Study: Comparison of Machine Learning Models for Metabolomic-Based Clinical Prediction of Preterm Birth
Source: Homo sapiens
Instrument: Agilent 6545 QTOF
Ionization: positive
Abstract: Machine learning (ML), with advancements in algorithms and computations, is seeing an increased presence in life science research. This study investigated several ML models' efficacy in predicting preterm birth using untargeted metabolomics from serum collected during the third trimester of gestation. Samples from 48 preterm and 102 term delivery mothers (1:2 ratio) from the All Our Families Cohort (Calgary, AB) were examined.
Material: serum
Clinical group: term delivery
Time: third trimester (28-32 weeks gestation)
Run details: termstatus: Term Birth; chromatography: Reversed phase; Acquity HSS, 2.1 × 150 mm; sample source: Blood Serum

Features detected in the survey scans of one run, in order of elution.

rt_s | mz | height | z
77 | 168.063 | 1.3e3 | -
77 | 124.508 | 7.4e2 | -
77 | 185.984 | 7.2e2 | -
77 | 162.017 | 6.7e2 | -
77 | 333.045 | 6.6e2 | -
77 | 176.549 | 6.3e2 | -
78 | 128.986 | 7.4e2 | -
78 | 188.060 | 4.8e2 | -
78 | 199.058 | 1.3e3 | -
78 | 176.030 | 9.5e2 | -
78 | 228.084 | 8.3e2 | -
78 | 110.975 | 8.1e2 | -
78 | 235.998 | 7.9e2 | -
78 | 174.014 | 6.3e2 | -
79 | 229.067 | 1.0e3 | -
79 | 193.974 | 9.1e2 | -
79 | 235.000 | 7.9e2 | -
79 | 201.073 | 7.7e2 | -
79 | 156.035 | 4.0e2 | -
79 | 232.128 | 1.9e3 | -
79 | 215.053 | 1.7e3 | -
79 | 94.504 | 9.0e2 | -
79 | 219.017 | 1.1e3 | -
79 | 357.007 | 6.4e2 | -
79 | 85.510 | 5.1e2 | -
79 | 223.048 | 4.2e2 | -
80 | 188.000 | 9.4e2 | -
80 | 215.089 | 7.5e2 | -
80 | 117.054 | 6.4e2 | -
80 | 259.025 | 4.8e2 | -
80 | 243.083 | 4.7e2 | -
80 | 85.498 | 4.7e2 | -
81 | 337.041 | 7.8e2 | -
81 | 98.059 | 5.8e2 | -
81 | 238.013 | 5.0e2 | -
81 | 311.065 | 4.0e2 | -
81 | 86.518 | 1.9e3 | -
81 | 210.074 | 3.7e2 | -
83 | 250.104 | 3.9e2 | -
83 | 215.069 | 4.8e2 | -
